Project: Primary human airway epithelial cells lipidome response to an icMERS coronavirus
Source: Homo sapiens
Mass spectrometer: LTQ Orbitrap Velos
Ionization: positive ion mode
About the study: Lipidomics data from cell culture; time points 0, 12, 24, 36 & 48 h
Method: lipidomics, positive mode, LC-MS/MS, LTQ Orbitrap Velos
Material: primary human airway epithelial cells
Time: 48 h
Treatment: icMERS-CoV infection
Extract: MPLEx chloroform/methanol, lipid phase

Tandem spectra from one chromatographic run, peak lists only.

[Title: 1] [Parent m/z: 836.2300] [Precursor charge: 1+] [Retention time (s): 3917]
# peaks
357.1239: 999, 776.7217: 735, 777.7007: 709, 356.1224: 558, 355.1201: 519, 358.1113: 375,
359.0832: 328, 818.9791: 257, 446.4202: 228, 283.1867: 225, 431.1567: 186, 281.0385: 166,
505.1997: 139, 506.2430: 136

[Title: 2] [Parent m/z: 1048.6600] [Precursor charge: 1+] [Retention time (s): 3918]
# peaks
552.7072: 999, 446.3438: 210, 553.8027: 149, 797.5953: 108, 462.3647: 103, 1031.1160: 99,
551.8616: 96, 448.3966: 85, 875.7056: 84, 420.3432: 81, 562.5526: 73, 490.4226: 68,
392.3851: 65, 667.5600: 62

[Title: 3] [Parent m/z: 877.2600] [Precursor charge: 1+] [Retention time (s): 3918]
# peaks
859.9250: 999, 735.7197: 915, 858.9998: 743, 833.7457: 715, 760.8354: 544, 818.8727: 476,
817.2480: 464, 736.8365: 395, 834.7683: 393, 818.0140: 385, 860.8258: 365, 577.7805: 332,
606.9155: 320, 801.0906: 302

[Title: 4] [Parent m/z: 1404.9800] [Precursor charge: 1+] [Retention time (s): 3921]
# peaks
587.5727: 999, 1005.7847: 869, 1322.9730: 844, 842.6434: 664, 827.7639: 661, 1231.4669: 644,
1264.2528: 642, 790.7228: 572, 980.1353: 507, 776.6119: 394, 689.4787: 386, 1387.1498: 367,
601.8270: 355, 1033.0338: 351

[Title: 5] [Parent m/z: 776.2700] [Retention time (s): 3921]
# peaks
759.1836: 999, 371.1735: 729, 184.0687: 721, 223.1033: 572, 297.1158: 480, 221.0937: 441,
295.1084: 389, 370.1927: 354, 372.1697: 323, 296.1483: 307, 222.0464: 275, 373.1878: 272,
369.2371: 254, 298.1382: 200

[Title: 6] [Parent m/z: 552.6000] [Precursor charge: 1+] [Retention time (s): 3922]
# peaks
534.6769: 999, 300.3384: 915, 535.6785: 716, 496.3965: 245

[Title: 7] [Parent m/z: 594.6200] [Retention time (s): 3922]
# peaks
576.7234: 999, 295.3301: 306, 267.2797: 289, 577.6400: 281, 310.3485: 275, 323.3596: 174,
309.3479: 173, 239.2913: 156, 328.3321: 126, 575.9705: 71, 311.3650: 52, 327.3533: 49,
300.3046: 47, 354.3998: 47

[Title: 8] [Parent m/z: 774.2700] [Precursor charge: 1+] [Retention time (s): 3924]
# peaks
184.0721: 999, 221.0828: 734, 225.0415: 608, 149.0439: 535, 239.0933: 466, 299.0599: 275,
295.1011: 227, 223.0797: 186, 281.0495: 183, 226.0419: 181, 222.0831: 173, 227.0375: 161,
167.0541: 138, 301.0573: 131

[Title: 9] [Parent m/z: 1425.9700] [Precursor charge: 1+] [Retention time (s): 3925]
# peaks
851.5601: 999, 850.6622: 817, 865.6589: 678, 852.6904: 478, 849.5813: 478, 575.6155: 361,
837.7548: 322, 823.8179: 302, 848.5974: 300, 853.4810: 267, 879.5486: 258, 574.7599: 243,
877.6748: 226, 876.7819: 197

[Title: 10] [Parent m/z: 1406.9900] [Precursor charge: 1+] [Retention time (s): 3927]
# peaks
1389.4475: 999, 1388.5950: 595, 960.8621: 587, 573.7988: 576, 817.6881: 561, 1346.5421: 534,
813.8442: 471, 826.8448: 465, 798.5957: 451, 820.5884: 449, 548.6859: 422, 819.4381: 418,
1362.3776: 399, 920.8541: 399

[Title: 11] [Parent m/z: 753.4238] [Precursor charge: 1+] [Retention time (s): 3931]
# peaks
379.4349: 999, 736.5201: 380, 735.7916: 319, 340.0335: 237, 390.3600: 189, 391.4068: 118,
378.7949: 71, 697.7543: 60, 696.7469: 45, 364.3627: 44, 709.6549: 34, 710.7095: 31,
363.3775: 30, 693.7334: 27

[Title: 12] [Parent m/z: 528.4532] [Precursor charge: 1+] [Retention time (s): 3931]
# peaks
528.5319: 999, 527.5649: 251

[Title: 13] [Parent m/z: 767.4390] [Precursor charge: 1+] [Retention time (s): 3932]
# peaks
393.3839: 999, 749.8591: 375, 375.4127: 332, 750.5831: 264, 339.9726: 161, 723.6714: 134,
626.5926: 96, 748.6938: 93, 707.7207: 83, 711.7195: 81, 650.8564: 76, 724.6809: 76,
625.6995: 69, 669.6105: 59

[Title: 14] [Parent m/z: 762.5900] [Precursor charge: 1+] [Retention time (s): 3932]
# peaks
184.0506: 999, 184.9840: 231, 577.6931: 164, 744.7374: 74, 186.0014: 69, 743.8341: 27,
621.6791: 27, 745.6906: 23, 702.8290: 21

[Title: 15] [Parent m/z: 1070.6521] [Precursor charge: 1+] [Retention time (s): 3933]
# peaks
1053.1049: 999, 510.3828: 997, 483.3330: 973, 468.3241: 854, 508.4590: 826, 1052.1638: 712,
482.3888: 477, 484.3092: 402, 507.4059: 357, 760.7328: 343, 1011.0896: 343, 605.7090: 285,
460.3564: 283, 538.4233: 246

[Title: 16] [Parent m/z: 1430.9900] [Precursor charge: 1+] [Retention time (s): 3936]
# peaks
1430.9739: 999, 1413.4111: 482, 843.6992: 304, 871.7268: 204, 1163.8779: 201, 839.5986: 184,
700.5266: 176, 1108.8693: 175, 857.5984: 174, 1373.7478: 170, 1183.2218: 166, 1172.3893: 159,
820.5411: 155, 1395.8438: 150

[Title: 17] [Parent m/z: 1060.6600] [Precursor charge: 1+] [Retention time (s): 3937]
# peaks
448.3118: 999, 449.3757: 567, 450.3295: 197, 350.2886: 119, 1042.9385: 116, 351.3499: 104,
476.3820: 81, 887.6512: 80, 809.5632: 68, 474.4365: 65, 431.3764: 57, 325.2628: 54,
458.3660: 52, 751.6445: 49

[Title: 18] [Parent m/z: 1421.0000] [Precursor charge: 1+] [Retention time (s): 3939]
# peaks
847.7139: 999, 849.6603: 727, 845.5634: 411, 601.5256: 238, 575.6517: 226, 873.6001: 225,
848.7614: 206, 875.5254: 196, 1403.3434: 195, 821.6871: 179, 573.6786: 176, 1387.1295: 130,
547.7214: 122, 846.6467: 119

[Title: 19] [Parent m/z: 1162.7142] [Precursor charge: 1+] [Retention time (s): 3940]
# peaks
1146.1156: 999, 561.5673: 756, 587.5808: 398, 558.3010: 395, 677.7656: 393, 659.6909: 380,
840.0297: 310, 525.1757: 299, 523.2518: 282, 576.4433: 256, 886.7025: 237, 553.4626: 224,
428.4264: 221, 550.4187: 212

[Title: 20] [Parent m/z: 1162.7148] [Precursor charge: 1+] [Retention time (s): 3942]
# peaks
602.4301: 999, 1145.1267: 868, 576.4808: 690, 676.7286: 438, 560.3705: 406, 522.5563: 388,
753.5532: 250, 1000.5916: 231, 922.5396: 231, 532.5006: 222, 658.7115: 220, 536.4896: 218,
292.3643: 217, 551.4584: 216

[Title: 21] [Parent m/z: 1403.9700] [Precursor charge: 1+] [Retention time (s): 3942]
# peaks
1386.2407: 999, 1164.0334: 923, 855.4204: 598, 1047.7234: 458, 1205.3354: 384, 774.6746: 376,
1299.2062: 372, 1186.7217: 292, 1049.7477: 266, 798.7798: 250, 924.8165: 242, 1346.3307: 231,
1270.8547: 221, 673.0579: 212

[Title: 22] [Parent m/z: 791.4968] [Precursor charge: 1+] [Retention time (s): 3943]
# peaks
436.5063: 999, 607.6620: 595, 418.5080: 398, 774.8807: 211, 775.6843: 202, 322.0522: 191,
606.6600: 143, 773.9498: 86, 749.6666: 65, 651.8467: 60, 605.8337: 55, 323.1179: 55,
733.6882: 45, 184.0657: 43

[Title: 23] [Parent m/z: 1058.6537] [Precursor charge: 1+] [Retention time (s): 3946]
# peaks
448.2591: 999, 350.2726: 246, 885.6888: 113, 963.7098: 94, 533.3465: 77, 587.5375: 66,
469.3537: 64, 339.3667: 60, 1039.9268: 55, 443.3321: 55, 807.6625: 55, 573.4766: 47,
249.1572: 47, 448.8769: 45

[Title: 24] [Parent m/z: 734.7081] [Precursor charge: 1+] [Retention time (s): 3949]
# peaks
184.0291: 999, 676.7266: 253, 658.8033: 188, 716.9473: 152, 717.8995: 53, 715.8738: 53,
184.9848: 51, 519.5493: 37, 437.5256: 30, 593.6132: 26, 491.5978: 26, 699.3450: 21

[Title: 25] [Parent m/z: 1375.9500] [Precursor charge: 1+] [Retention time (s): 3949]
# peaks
1358.2990: 999, 772.5415: 461, 992.7273: 385, 1333.3531: 280, 774.6169: 230, 616.5042: 221,
773.6272: 210, 1256.9828: 199, 632.1265: 196, 1219.2041: 192, 743.6681: 176, 826.6918: 173,
1077.8091: 158, 797.4738: 158

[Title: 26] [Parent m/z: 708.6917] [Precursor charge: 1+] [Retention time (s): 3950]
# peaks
690.6708: 999, 310.3084: 419, 328.3189: 397, 184.0720: 368, 292.2980: 303, 672.6623: 246,
346.3282: 149, 282.2778: 122, 293.2827: 102, 300.2878: 99, 264.2666: 87, 185.0760: 67,
95.0847: 59, 708.6826: 58

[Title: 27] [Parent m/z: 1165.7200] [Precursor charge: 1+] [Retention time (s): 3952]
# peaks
1148.2057: 999, 581.2585: 679, 579.4170: 677, 563.4669: 588, 539.3377: 389, 553.4307: 380,
562.3413: 316, 561.5211: 304, 535.6058: 299, 604.6637: 297, 1106.0581: 261, 522.4730: 253,
523.4686: 241, 1133.2534: 230

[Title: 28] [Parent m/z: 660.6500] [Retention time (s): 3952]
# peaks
642.7250: 999, 641.7874: 253, 265.2605: 201, 293.2928: 195, 264.2718: 156, 630.7593: 141,
292.3161: 134, 294.2848: 74, 266.2650: 73, 629.7722: 49, 643.4824: 42, 640.8389: 23,
283.2746: 23, 311.3033: 22

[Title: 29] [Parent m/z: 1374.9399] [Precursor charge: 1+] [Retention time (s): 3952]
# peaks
1357.1213: 999, 1358.1599: 250, 813.5349: 195, 772.4374: 151, 746.4949: 148, 1221.3815: 147,
700.6959: 145, 1271.3782: 140, 685.8746: 136, 1329.1747: 129, 894.8534: 124, 702.4542: 124,
1052.3075: 117, 809.3873: 117

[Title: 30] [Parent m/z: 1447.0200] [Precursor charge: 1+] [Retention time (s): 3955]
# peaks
871.5020: 999, 872.5172: 936, 853.5626: 585, 854.6440: 471, 575.6176: 272, 1429.1549: 203,
576.6214: 198, 899.7051: 137, 843.6104: 128, 873.6914: 121, 825.7026: 118, 561.6055: 105,
1402.2391: 83, 874.6951: 79
